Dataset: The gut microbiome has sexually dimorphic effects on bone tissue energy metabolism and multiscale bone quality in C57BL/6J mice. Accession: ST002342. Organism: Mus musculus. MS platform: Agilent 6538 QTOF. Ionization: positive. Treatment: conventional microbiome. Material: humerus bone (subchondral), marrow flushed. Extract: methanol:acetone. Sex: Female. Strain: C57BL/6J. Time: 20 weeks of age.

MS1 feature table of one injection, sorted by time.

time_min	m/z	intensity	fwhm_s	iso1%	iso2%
15.78	289.119	8.7e2	12	-	-
15.80	134.891	1.2e3	23	-	-
15.83	120.964	2.1e3	16	-	-
15.83	134.093	1.6e3	18	-	-
15.83	305.148	1.6e3	11	-	-
15.85	130.982	1.8e3	11	-	-
15.85	112.987	1.2e3	8	-	-
15.87	217.103	4.8e3	22	-	-
15.89	146.077	1.4e3	49	-	-
15.92	102.123	1.0e3	10	-	-
15.94	217.097	3.6e3	38	-	-
15.94	128.960	1.0e3	7	-	-
15.96	285.276	2.8e3	12	-	-
15.96	305.154	1.6e3	23	-	-
15.96	123.135	1.3e3	67	-	-
15.96	183.971	8.3e2	11	-	-
15.99	296.888	1.0e3	11	-	-
16.01	161.981	2.1e3	14	-	-
16.01	231.900	1.9e3	7	-	-
16.01	120.952	1.0e3	10	-	-
16.03	175.915	1.3e3	20	-	-
16.05	116.992	1.4e3	15	-	-
16.05	132.099	1.4e3	26	-	-
16.05	126.997	1.2e3	15	-	-
16.08	250.174	1.6e3	12	-	-
16.08	267.113	1.2e3	29	-	-
16.10	217.103	3.9e3	16	-	-
16.10	162.916	2.3e3	16	-	-
16.10	110.941	2.0e3	10	-	-
16.10	134.940	1.9e3	35	-	-
16.10	205.900	1.9e3	23	-	-
16.10	240.953	1.7e3	16	-	-
16.12	138.101	6.0e3	16	-	-
16.12	141.953	1.8e3	11	-	-
16.12	305.148	1.4e3	7	-	-
16.14	130.155	1.7e3	75	-	-
16.14	137.102	1.5e3	11	-	-
16.14	214.136	1.3e3	14	-	-
16.14	276.881	1.3e3	15	-	-
16.17	161.977	2.2e3	30	-	-
16.17	132.071	1.8e3	18	-	-
16.17	134.891	1.5e3	18	-	-
16.17	212.140	1.3e3	16	-	-
16.17	124.148	9.4e2	10	-	-
16.19	108.077	2.3e3	42	-	-
16.19	111.943	1.7e3	20	-	-
16.19	140.915	1.6e3	23	-	-
16.21	285.271	2.0e3	35	-	-
16.21	126.957	1.4e3	14	-	-
16.21	1521.954	1.0e3	44	-	-
16.21	305.239	9.4e2	14	-	-
16.24	193.972	1.6e3	11	-	-
16.24	110.945	1.5e3	7	-	-
16.24	258.247	1.1e3	12	-	-
16.24	238.868	1.0e3	12	-	-
16.26	100.074	1.2e3	8	-	-
16.28	120.968	3.0e3	16	-	-
16.28	231.905	2.7e3	18	-	-
16.30	305.154	1.8e3	16	-	-
16.37	158.972	1.9e3	33	-	-
16.37	164.925	1.7e3	69	-	-
16.39	137.102	2.4e3	34	-	-
16.39	140.915	1.4e3	11	-	-
16.42	220.927	2.0e3	15	-	-
16.42	139.002	1.5e3	45	-	-
16.44	289.119	9.2e2	7	-	-
16.46	212.140	1.2e3	8	-	-
16.46	282.897	9.8e2	11	-	-
16.46	324.886	8.0e2	8	-	-
16.49	102.951	1.9e3	33	-	-
16.49	240.958	1.6e3	10	-	-
16.49	250.174	1.4e3	16	-	-
16.49	132.899	1.0e3	11	-	-
16.49	112.109	1.0e3	29	-	-
16.51	110.945	1.6e3	10	-	-
16.51	152.115	1.5e3	20	-	-
16.51	123.007	1.1e3	20	-	-
16.53	262.918	1.0e3	20	-	-
16.55	134.093	1.3e3	18	-	-
16.55	220.880	1.2e3	15	-	-
16.58	295.188	1.4e3	23	-	-
16.60	239.234	1.4e3	15	-	-
16.60	243.936	1.1e3	11	-	-
16.64	161.981	2.1e3	11	-	-
16.64	297.164	1.6e3	11	-	-
16.64	140.915	1.5e3	10	-	-
16.64	215.083	1.3e3	14	-	-
16.67	285.276	2.2e3	19	-	-
16.67	193.972	2.0e3	18	-	-
16.67	218.915	1.3e3	11	-	-
16.69	305.154	1.7e3	8	-	-
16.71	120.968	2.9e3	15	-	-
16.73	150.123	2.6e3	45	-	-
16.73	301.134	1.7e3	112	-	-
16.73	160.176	1.5e3	27	-	-
16.76	240.953	2.2e3	48	-	-
16.76	288.918	1.2e3	18	-	-
16.78	133.004	1.5e3	10	-	-
16.78	239.234	1.4e3	34	-	-
16.80	152.115	1.6e3	10	-	-
16.80	158.959	1.3e3	42	-	-
16.83	138.101	4.6e3	8	-	-
16.83	120.964	3.0e3	12	-	-
16.83	126.997	1.6e3	27	-	-
16.83	100.074	1.6e3	18	-	-
16.83	305.148	1.5e3	25	-	-
16.85	100.939	1.6e3	16	-	-
16.85	134.891	1.5e3	8	-	-
16.87	102.127	1.8e3	56	-	-
16.87	111.940	1.7e3	15	-	-
16.87	132.099	1.3e3	34	-	-
16.87	123.135	1.1e3	11	-	-
16.87	276.886	1.0e3	16	-	-
16.89	166.936	4.7e3	181	-	-
16.89	231.900	2.0e3	8	-	-
16.89	114.951	1.9e3	10	-	-
16.89	110.956	8.5e2	12	-	-
16.92	146.077	1.6e3	10	-	-
16.92	243.936	1.1e3	10	-	-
16.92	1543.939	7.6e2	11	-	-
16.94	158.976	2.5e3	33	-	-
16.94	176.926	1.2e3	11	-	-
16.96	245.095	1.6e3	108	-	-
16.96	220.880	1.3e3	19	-	-
16.98	138.097	3.7e3	5	-	-
16.98	142.945	2.0e3	59	-	-
16.98	305.154	1.4e3	16	-	-
17.01	285.271	2.8e3	26	-	-
17.01	161.977	2.2e3	20	-	-
17.01	130.982	2.0e3	48	-	-
17.01	218.915	1.5e3	25	-	-
17.01	126.062	1.3e3	29	-	-
17.03	141.953	3.4e3	41	-	-
17.03	120.968	2.8e3	12	-	-
17.03	110.067	1.6e3	16	-	-
17.03	193.928	1.3e3	29	-	-
17.05	140.915	1.8e3	25	-	-
17.08	100.939	1.8e3	14	-	-
17.08	193.972	1.6e3	35	-	-
17.10	120.949	1.5e3	18	-	-
17.10	1521.956	1.4e3	33	-	-
17.10	162.123	1.3e3	8	-	-
17.12	138.101	4.0e3	12	-	-
17.12	168.933	4.0e3	147	-	-
17.12	144.062	9.4e2	10	-	-
17.12	305.239	9.0e2	11	-	-
17.14	147.028	3.2e3	191	-	-
17.14	160.987	2.2e3	12	-	-
17.14	105.008	1.2e3	33	-	-
17.17	108.957	3.2e3	82	-	-
17.17	114.951	2.4e3	14	-	-
17.17	226.948	2.1e3	106	-	-
17.17	130.155	2.0e3	44	-	-
17.17	111.940	1.7e3	12	-	-
17.17	164.925	1.5e3	11	-	-
17.17	198.909	1.5e3	16	-	-
17.17	250.174	1.4e3	27	-	-
17.19	195.909	1.2e3	11	-	-
17.19	215.083	1.1e3	7	-	-
17.21	137.106	1.9e3	16	-	-
17.21	102.127	1.7e3	18	-	-
17.23	135.001	9.5e2	11	-	-
17.26	126.961	1.4e3	10	-	-
17.28	110.945	2.0e3	11	-	-
17.28	132.071	1.3e3	20	-	-
17.28	162.916	1.3e3	16	-	-
17.30	295.188	1.4e3	18	-	-
17.33	158.972	2.7e3	71	-	-
17.33	282.897	1.6e3	26	-	-
17.35	297.164	1.4e3	22	-	-
17.37	112.987	1.2e3	10	-	-
17.37	111.011	1.0e3	19	-	-
17.39	231.905	2.5e3	63	-	-
17.39	134.891	1.6e3	34	-	-
17.39	111.940	1.6e3	11	-	-
17.39	120.078	1.1e3	14	-	-
17.42	114.955	2.7e3	19	-	-
17.42	353.263	2.5e3	206	-	-
17.42	226.901	2.4e3	63	-	-
17.42	110.067	1.9e3	79	-	-
17.42	193.923	1.6e3	38	-	-
17.42	267.113	1.2e3	5	-	-
17.44	158.946	1.2e3	8	-	-
17.51	220.932	2.3e3	121	-	-
17.51	231.900	1.7e3	29	-	-
17.51	111.965	1.5e3	23	-	-
17.51	120.949	1.5e3	8	-	-
17.51	245.095	1.3e3	20	-	-
17.51	342.238	1.0e3	11	-	-
17.53	381.291	1.6e3	54	-	-
17.53	243.936	1.4e3	34	-	-
17.53	289.119	1.3e3	14	-	-
17.53	128.960	1.2e3	8	-	-
17.55	305.154	1.2e3	22	-	-
17.57	210.901	1.2e3	7	-	-
17.60	134.887	2.0e3	14	-	-
17.60	276.886	1.4e3	14	-	-
17.60	123.135	9.3e2	23	-	-
17.62	142.949	1.8e3	12	-	-
17.64	164.925	1.6e3	40	-	-
17.64	130.155	1.6e3	8	-	-
17.67	99.998	2.3e3	272	-	-
17.67	148.906	2.1e3	172	-	-
17.67	109.099	1.3e3	26	-	-
17.67	176.986	1.2e3	20	-	-
17.69	138.101	3.3e3	25	-	-
17.69	285.271	2.6e3	23	-	-
17.69	132.071	1.3e3	8	-	-
17.69	191.938	1.3e3	15	-	-
17.69	113.939	1.2e3	11	-	-
17.71	126.124	2.0e3	174	-	-
17.71	110.974	1.6e3	14	-	-
17.76	111.943	1.8e3	18	-	-
17.76	110.056	1.3e3	16	-	-
17.78	244.915	3.8e3	222	-	-
17.78	143.995	1.8e3	33	-	-
17.78	139.002	1.7e3	8	-	-
17.78	201.883	1.5e3	22	-	-
17.78	138.961	1.2e3	20	-	-
17.80	161.977	2.2e3	148	-	-
17.80	146.077	2.1e3	44	-	-
17.80	126.957	2.0e3	41	-	-
17.80	135.001	1.5e3	15	-	-
17.80	305.148	1.4e3	19	-	-
17.80	134.988	1.4e3	11	-	-
17.80	140.915	1.3e3	16	-	-
17.80	239.234	1.3e3	29	-	-
17.82	142.945	1.8e3	72	-	-
17.82	205.905	1.6e3	23	-	-
17.82	183.971	1.3e3	7	-	-
17.82	137.106	1.2e3	20	-	-
17.87	138.097	3.4e3	31	-	-
17.87	285.276	2.1e3	18	-	-
17.87	204.884	1.2e3	7	-	-
17.89	111.940	1.9e3	19	-	-
17.92	114.951	2.7e3	10	-	-
17.92	108.077	2.3e3	30	-	-
17.92	111.965	1.4e3	11	-	-
17.92	267.113	1.1e3	16	-	-
17.94	217.097	3.6e3	11	-	-
17.94	297.164	1.1e3	20	-	-
17.96	214.910	3.8e3	8	-	-
17.96	120.949	2.0e3	37	-	-
17.96	195.909	1.5e3	45	-	-
17.96	1521.952	1.2e3	37	-	-
17.98	120.964	6.0e3	18	-	-
17.98	150.912	1.6e3	20	-	-
17.98	124.036	1.3e3	19	-	-
17.98	174.874	1.2e3	11	-	-
17.98	266.954	1.1e3	27	-	-
18.01	217.103	3.9e3	19	-	-
18.01	121.968	1.7e3	16	-	-
18.01	301.140	1.6e3	8	-	-
18.01	112.987	1.4e3	16	-	-
18.01	1559.910	1.4e3	357	-	-
18.01	201.883	1.3e3	12	-	-
18.03	132.099	1.3e3	30	-	-
18.05	102.937	2.4e3	52	-	-
18.05	425.210	1.1e3	19	-	-
18.07	124.012	2.5e3	257	-	-
18.10	106.047	2.1e3	403	-	-
18.10	208.906	1.2e3	12	-	-
18.14	231.900	1.3e3	10	-	-
18.17	130.978	2.0e3	16	-	-
18.17	137.106	1.8e3	10	-	-
18.17	149.935	1.1e3	22	-	-
18.19	140.956	8.9e3	257	-	-
18.19	133.004	1.7e3	29	-	-
18.19	218.915	1.2e3	11	-	-
18.21	102.123	1.3e3	22	-	-
18.21	200.901	1.2e3	14	-	-
18.23	102.937	2.2e3	7	-	-
18.23	106.062	1.7e3	177	-	-
18.26	142.974	3.6e3	79	-	-
18.26	240.958	2.1e3	15	-	-
18.28	150.929	1.7e3	29	-	-
18.30	295.188	1.4e3	23	-	-
18.32	168.951	3.5e3	63	-	-
18.32	126.961	2.6e3	12	-	-
18.32	139.002	2.0e3	16	-	-
18.32	204.884	1.9e3	31	-	-
18.32	381.291	1.5e3	40	-	-
18.32	305.239	1.3e3	23	-	-
18.35	270.912	1.7e3	120	-	-
18.35	113.935	1.3e3	15	-	-
18.35	243.936	1.2e3	18	-	-
18.35	120.903	1.2e3	29	-	-
18.37	158.972	2.7e3	11	-	-
18.39	217.097	4.1e3	25	-	-
18.39	134.887	2.6e3	11	-	-
18.39	193.923	2.1e3	26	-	-
18.39	178.024	2.0e3	46	-	-
18.41	130.982	2.2e3	30	-	-
18.44	102.951	2.5e3	252	-	-
18.44	301.134	2.0e3	40	-	-
18.44	245.095	1.6e3	49	-	-
18.46	142.970	3.2e3	14	-	-
18.46	120.949	1.7e3	26	-	-
18.46	305.148	1.7e3	11	-	-
18.46	102.127	1.4e3	10	-	-
18.48	111.943	3.0e3	7	-	-
18.48	110.970	1.9e3	14	-	-
18.48	176.986	1.8e3	11	-	-
18.48	108.077	1.4e3	20	-	-
18.51	240.953	2.6e3	148	-	-
18.53	158.976	2.4e3	20	-	-
18.53	133.004	1.3e3	10	-	-
18.55	192.937	5.9e3	226	-	-
18.55	1521.949	1.3e3	26	-	-
18.57	181.981	6.3e3	226	-	-
18.57	140.915	1.4e3	25	-	-
18.60	214.915	4.3e3	139	-	-
18.60	137.958	2.7e3	18	-	-
18.60	193.991	2.3e3	68	-	-
18.60	142.954	2.0e3	8	-	-
18.62	124.963	5.3e3	262	-	-
18.64	149.042	1.7e3	38	-	-
18.66	118.907	3.9e3	14	-	-
18.66	193.923	2.7e3	12	-	-
18.66	128.960	1.6e3	11	-	-
18.66	114.985	1.5e3	20	-	-
18.66	172.856	1.4e3	10	-	-
18.69	134.887	2.8e3	8	-	-
18.69	158.972	2.7e3	14	-	-
18.69	143.995	2.0e3	30	-	-
18.71	122.946	6.3e3	218	-	-
18.71	244.915	3.4e3	101	-	-
18.71	204.884	1.7e3	8	-	-
18.71	110.056	1.4e3	22	-	-
18.73	130.962	1.7e3	19	-	-
18.73	193.972	1.6e3	26	-	-
18.76	230.884	6.0e3	161	-	-
18.76	120.903	1.9e3	31	-	-
18.76	134.988	1.6e3	16	-	-
18.78	102.053	4.7e3	172	-	-
18.78	138.994	3.0e3	155	-	-
18.78	111.965	2.1e3	166	-	-
18.78	162.903	1.4e3	25	-	-
18.80	215.119	2.3e3	84	-	-
18.80	126.965	2.0e3	11	-	-
18.80	220.932	1.8e3	5	-	-
18.80	270.912	1.7e3	44	-	-
18.82	134.891	3.6e3	15	-	-
18.82	266.954	1.8e3	5	-	-
18.82	172.861	1.4e3	14	-	-
18.85	105.008	1.6e3	61	-	-
18.87	220.927	2.1e3	7	-	-
18.89	301.134	1.8e3	31	-	-
18.91	217.097	4.1e3	16	-	-
18.94	131.927	8.7e3	172	-	-
18.94	115.975	4.3e3	191	-	-
18.94	111.011	2.2e3	15	-	-
18.94	113.935	1.4e3	12	-	-
18.96	108.957	4.8e3	218	-	-
18.96	116.973	4.6e3	155	-	-
18.96	133.008	1.5e3	38	-	-
18.96	1543.937	1.1e3	45	-	-
18.98	110.941	6.1e3	117	-	-
18.98	158.959	1.8e3	29	-	-
19.01	198.909	1.7e3	35	-	-
19.01	156.957	1.1e3	19	-	-
19.03	175.915	3.5e3	129	-	-
19.03	246.857	3.2e3	78	-	-
19.03	123.007	3.1e3	193	-	-
19.03	114.985	1.6e3	11	-	-
19.05	110.005	3.6e3	195	-	-
19.05	132.936	1.6e3	30	-	-
19.07	123.962	8.7e3	202	-	-
19.07	1243.957	2.8e3	256	-	-
19.07	220.932	2.2e3	84	-	-
19.07	215.119	1.5e3	7	-	-
19.07	113.939	1.5e3	11	-	-
19.10	120.964	8.1e3	37	-	-
19.10	226.901	2.4e3	144	-	-
19.10	116.958	1.1e3	12	-	-
19.12	102.937	3.2e3	82	-	-
19.12	193.928	2.9e3	61	-	-
19.12	172.856	2.0e3	33	-	-
19.12	1559.911	1.6e3	212	-	-
19.12	231.900	1.6e3	20	-	-
19.12	243.936	1.5e3	8	-	-
19.12	114.914	1.4e3	31	-	-
19.14	107.947	8.3e3	139	-	-
19.14	217.103	3.7e3	40	-	-
19.14	150.933	2.5e3	86	-	-
19.14	158.946	2.5e3	86	-	-
19.14	126.997	2.1e3	69	-	-
19.14	208.906	2.0e3	60	-	-
19.16	137.962	3.6e3	139	-	-
19.16	134.891	3.5e3	41	-	-
19.16	126.961	2.0e3	18	-	-
19.16	132.063	1.9e3	158	-	-
19.19	125.091	2.1e3	10	-	-
19.19	166.954	1.4e3	8	-	-
19.21	168.951	3.2e3	112	-	-
19.21	305.154	1.4e3	10	-	-
19.21	239.234	1.1e3	16	-	-
19.23	158.972	3.1e3	23	-	-
19.23	110.974	2.2e3	31	-	-
19.23	142.958	1.6e3	20	-	-
